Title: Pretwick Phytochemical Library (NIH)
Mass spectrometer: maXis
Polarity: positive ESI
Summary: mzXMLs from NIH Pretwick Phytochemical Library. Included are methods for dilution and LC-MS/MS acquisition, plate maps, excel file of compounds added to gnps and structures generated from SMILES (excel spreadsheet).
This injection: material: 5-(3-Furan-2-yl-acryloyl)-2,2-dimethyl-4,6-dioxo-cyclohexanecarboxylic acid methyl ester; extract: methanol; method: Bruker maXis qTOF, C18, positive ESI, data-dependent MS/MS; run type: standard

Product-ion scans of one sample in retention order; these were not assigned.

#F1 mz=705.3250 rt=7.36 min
221.110 = 100
563.835 = 98
268.863 = 84
226.122 = 69
226.947 = 69
283.263 = 69
659.467 = 68
160.976 = 66
565.698 = 65
139.078 = 63
286.144 = 63
305.140 = 61
304.157 = 60
371.148 = 60
390.830 = 55
595.388 = 55
703.443 = 55
344.853 = 53
382.880 = 53
397.202 = 53
474.325 = 53
703.507 = 53

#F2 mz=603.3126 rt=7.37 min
228.144 = 100
125.939 = 60
309.326 = 54
299.255 = 52
603.315 = 51
485.026 = 49
532.098 = 49
570.361 = 48
134.999 = 47
148.116 = 47
455.331 = 47
147.084 = 46
285.216 = 46
490.260 = 46
517.381 = 46
568.741 = 46
212.998 = 45
216.137 = 44
185.129 = 43
517.559 = 43
565.126 = 43
575.415 = 43

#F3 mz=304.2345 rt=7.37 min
212.238 = 100
215.132 = 46
289.114 = 36
150.099 = 35
247.124 = 29
212.040 = 22
223.148 = 22

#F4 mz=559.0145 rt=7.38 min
545.509 = 100
134.990 = 98
280.179 = 98
330.062 = 93
374.849 = 93
163.153 = 91
192.993 = 91
109.102 = 85
286.811 = 85
513.375 = 85
197.227 = 83
263.868 = 83
158.970 = 80
557.412 = 78
107.964 = 74
185.885 = 70
531.368 = 70
254.884 = 65
282.282 = 65
316.108 = 65
373.752 = 65
430.211 = 54

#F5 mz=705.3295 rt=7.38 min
207.070 = 100
298.791 = 93
191.156 = 90
672.444 = 85
184.891 = 80
255.100 = 78
301.152 = 78
637.416 = 76
530.795 = 75
158.962 = 73
661.450 = 71
501.588 = 68
428.215 = 66
416.936 = 64
584.647 = 64
594.422 = 64
664.458 = 64
219.079 = 63
537.520 = 63
366.904 = 61
432.087 = 61
703.540 = 61

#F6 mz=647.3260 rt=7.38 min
475.331 = 100
121.015 = 95
173.008 = 91
647.334 = 91
406.233 = 83
557.107 = 77
270.966 = 72
123.004 = 69
261.252 = 67
122.008 = 66
611.315 = 66
413.262 = 64
181.972 = 63
277.156 = 61
138.008 = 59
490.807 = 59
473.108 = 58
358.746 = 56
645.521 = 56
265.094 = 55
565.363 = 55
192.902 = 53

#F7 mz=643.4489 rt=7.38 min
391.301 = 100
138.007 = 58
283.255 = 55
527.330 = 51
641.420 = 46
640.394 = 42
247.309 = 41
301.221 = 39
639.785 = 39
263.121 = 37
559.081 = 35
625.553 = 33
226.949 = 31
119.000 = 29
121.014 = 29
154.983 = 28
641.568 = 28
238.899 = 28
255.246 = 28
318.935 = 28
284.826 = 27
640.939 = 27

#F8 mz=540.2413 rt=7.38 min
223.951 = 100
143.896 = 70
371.153 = 64
197.043 = 57
273.106 = 55
254.887 = 54
537.386 = 52
537.331 = 51
211.840 = 49
237.223 = 49
537.575 = 49
356.199 = 48
525.823 = 48
538.355 = 48
184.888 = 43
480.434 = 43
537.617 = 39
133.087 = 36
227.039 = 36
437.336 = 28
221.229 = 22
213.192 = 19

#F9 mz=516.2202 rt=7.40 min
248.126 = 100
202.127 = 70
456.304 = 46
258.218 = 45
153.093 = 41
193.125 = 40
150.104 = 39
95.086 = 39
131.085 = 39
482.299 = 38
172.109 = 37
147.115 = 35
230.120 = 34
237.070 = 31
346.782 = 31
378.318 = 30
405.194 = 30
266.135 = 29
404.204 = 29
430.281 = 29
473.112 = 29
226.946 = 29

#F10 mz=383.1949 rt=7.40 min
324.320 = 100
181.039 = 67
261.037 = 55
127.034 = 52
340.146 = 41
182.988 = 31

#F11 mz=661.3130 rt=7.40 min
115.963 = 100
615.465 = 88
307.806 = 86
252.902 = 84
186.899 = 80
255.017 = 78
495.279 = 78
293.305 = 76
371.179 = 76
472.126 = 76
640.082 = 76
353.186 = 74
649.081 = 74
320.857 = 72
349.980 = 72
309.270 = 70
383.133 = 68
232.008 = 66
429.283 = 62
580.943 = 58
620.407 = 58
251.167 = 56

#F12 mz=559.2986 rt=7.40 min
301.207 = 100
557.426 = 45
555.332 = 43
526.362 = 35
415.036 = 33
261.188 = 32
319.226 = 32
373.210 = 32
282.276 = 30
184.893 = 28
245.148 = 27
252.880 = 25
207.974 = 22
474.932 = 20
258.260 = 15
322.152 = 14
252.279 = 9

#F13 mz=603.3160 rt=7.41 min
430.213 = 100
335.169 = 93
292.151 = 90
189.090 = 87
117.091 = 85
518.841 = 80
519.394 = 80
274.153 = 75
346.797 = 75
392.831 = 75
178.998 = 73
213.114 = 73
230.014 = 73
246.155 = 73
294.909 = 72
218.158 = 70
569.881 = 68
366.230 = 67
439.365 = 67
196.995 = 65
220.138 = 65
228.144 = 65

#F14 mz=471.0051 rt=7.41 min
172.115 = 100
162.008 = 54
184.888 = 53
357.263 = 50
116.049 = 49
116.066 = 46
133.100 = 46
353.792 = 39
153.969 = 38
161.017 = 34
232.186 = 33
242.835 = 33
191.176 = 31
235.113 = 31
469.391 = 28
332.083 = 27
340.198 = 27
372.714 = 27
270.137 = 19
116.899 = 13
246.077 = 9

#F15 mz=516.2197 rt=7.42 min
248.127 = 100
344.182 = 87
456.309 = 79
219.099 = 74
221.143 = 56
181.151 = 55
175.111 = 51
374.145 = 50
457.312 = 49
398.083 = 48
429.674 = 47
173.076 = 46
174.135 = 46
266.140 = 44
179.849 = 43
202.123 = 43
177.131 = 42
143.984 = 41
272.153 = 40
512.910 = 40
137.963 = 39
179.100 = 39

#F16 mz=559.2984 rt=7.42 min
301.207 = 100
557.439 = 22
346.788 = 21
302.219 = 17
252.873 = 16
367.290 = 15
135.117 = 15
201.089 = 15
107.966 = 14
473.348 = 14
185.075 = 13
515.428 = 12
522.233 = 12
475.336 = 12
266.772 = 11
302.054 = 11
521.428 = 11
509.652 = 10
184.885 = 9
398.365 = 9
281.287 = 9
382.771 = 9

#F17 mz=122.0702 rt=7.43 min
106.066 = 100
107.072 = 49
108.076 = 26

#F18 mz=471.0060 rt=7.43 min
116.053 = 100
172.119 = 62
469.312 = 62
184.888 = 57
135.006 = 56
286.215 = 54
361.034 = 52
329.170 = 51
257.250 = 48
187.062 = 44
219.058 = 44
239.214 = 44
283.913 = 44
185.888 = 39
221.048 = 39
204.083 = 38
266.002 = 37
285.135 = 36
408.269 = 31
386.043 = 6

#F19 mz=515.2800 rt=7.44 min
143.095 = 100
380.322 = 100
157.086 = 98
377.807 = 95
455.335 = 89
172.127 = 86
173.126 = 86
186.891 = 86
271.087 = 86
237.208 = 82
175.106 = 80
317.178 = 80
329.238 = 80
344.189 = 80
289.754 = 77
183.036 = 75
357.146 = 75
385.263 = 70
164.077 = 66
248.126 = 64
504.396 = 64
363.068 = 61

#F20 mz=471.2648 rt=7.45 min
221.036 = 100
174.109 = 98
116.051 = 80
469.392 = 80
172.135 = 79
304.032 = 79
359.369 = 75
408.273 = 75
172.114 = 71
184.885 = 70
154.107 = 66
300.137 = 66
397.261 = 66
427.326 = 66
212.983 = 64
314.137 = 59
269.872 = 57
128.144 = 54
433.337 = 54
469.496 = 54
390.090 = 50
411.125 = 48

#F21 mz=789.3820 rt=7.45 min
786.588 = 100
207.101 = 91
251.086 = 73
297.097 = 72
184.896 = 65
243.938 = 64
279.088 = 63
388.245 = 60
411.290 = 59
98.892 = 58
155.092 = 56
208.111 = 56
412.191 = 56
722.612 = 56
247.090 = 55
785.542 = 55
446.679 = 53
480.208 = 53
187.067 = 51
617.624 = 51
787.585 = 51
262.089 = 50

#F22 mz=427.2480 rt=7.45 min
311.291 = 100
163.970 = 86
149.106 = 80
226.949 = 70
179.070 = 68
283.259 = 61
251.088 = 59
311.167 = 58
357.148 = 56
309.274 = 50
323.690 = 41
416.099 = 38
313.125 = 36
348.262 = 35
310.728 = 32
312.298 = 14

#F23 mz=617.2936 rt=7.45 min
507.305 = 100
305.161 = 82
573.455 = 81
614.927 = 79
173.084 = 72
419.256 = 72
547.370 = 70
582.305 = 70
615.366 = 65
347.790 = 61
366.119 = 61
581.801 = 60
521.328 = 58
524.313 = 56
560.164 = 56
558.714 = 53
615.554 = 53
349.213 = 51
584.940 = 49
557.403 = 47
502.801 = 46
534.111 = 44

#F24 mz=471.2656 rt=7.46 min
321.014 = 100
250.065 = 90
116.050 = 70
389.113 = 68
203.041 = 67
217.204 = 67
404.138 = 65
358.065 = 63
387.238 = 63
172.115 = 62
185.010 = 62
252.880 = 60
463.371 = 60
119.083 = 58
281.137 = 58
287.010 = 58
469.397 = 58
286.033 = 57
333.189 = 57
183.096 = 52
231.996 = 50
200.066 = 47

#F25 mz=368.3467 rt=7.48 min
120.088 = 100
184.888 = 98
285.145 = 86
151.093 = 83
166.965 = 81
174.022 = 81
150.094 = 80
352.121 = 80
171.014 = 78
212.110 = 76
199.082 = 75
285.925 = 73
105.080 = 71
143.002 = 71
303.017 = 71
173.136 = 70
130.155 = 68
159.907 = 68
282.269 = 68
364.173 = 68
254.277 = 66
328.228 = 66

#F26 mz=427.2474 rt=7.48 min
311.292 = 100
124.084 = 73
212.127 = 65
103.902 = 57
301.906 = 52
164.013 = 51
163.919 = 47
399.176 = 47
412.377 = 44
372.411 = 42
421.844 = 42
312.126 = 36
158.968 = 34
425.498 = 32
210.135 = 30
343.152 = 30
204.914 = 13
424.890 = 9
281.734 = 6

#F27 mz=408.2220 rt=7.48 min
250.176 = 100
251.177 = 44
198.181 = 38
193.143 = 33
226.134 = 28
150.087 = 28
122.059 = 27
153.049 = 25
405.175 = 24
153.187 = 22
164.105 = 22
108.047 = 21
151.096 = 19
178.118 = 19
136.070 = 18
206.147 = 16
123.064 = 12

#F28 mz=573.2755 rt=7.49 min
528.423 = 100
162.072 = 94
184.885 = 92
570.385 = 92
202.865 = 88
372.146 = 88
301.208 = 81
570.345 = 81
556.929 = 77
320.048 = 75
545.518 = 75
117.991 = 71
540.843 = 71
191.101 = 69
284.856 = 69
129.998 = 67
247.209 = 67
527.391 = 67
284.292 = 60
571.574 = 58
296.282 = 56
571.365 = 54

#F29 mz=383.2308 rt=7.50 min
324.353 = 100
184.890 = 95
258.158 = 84
137.142 = 69
149.057 = 66
170.964 = 48
346.075 = 48
164.133 = 32

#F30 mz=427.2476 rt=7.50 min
419.391 = 100
148.116 = 89
105.025 = 79
142.945 = 79
202.908 = 77
353.235 = 77
311.283 = 73
371.156 = 73
98.980 = 71
247.234 = 64
184.883 = 63
107.968 = 57
189.167 = 57
418.364 = 55
406.065 = 50
424.476 = 46
362.038 = 41
302.785 = 37
294.223 = 32
423.738 = 20
289.145 = 9
306.124 = 9
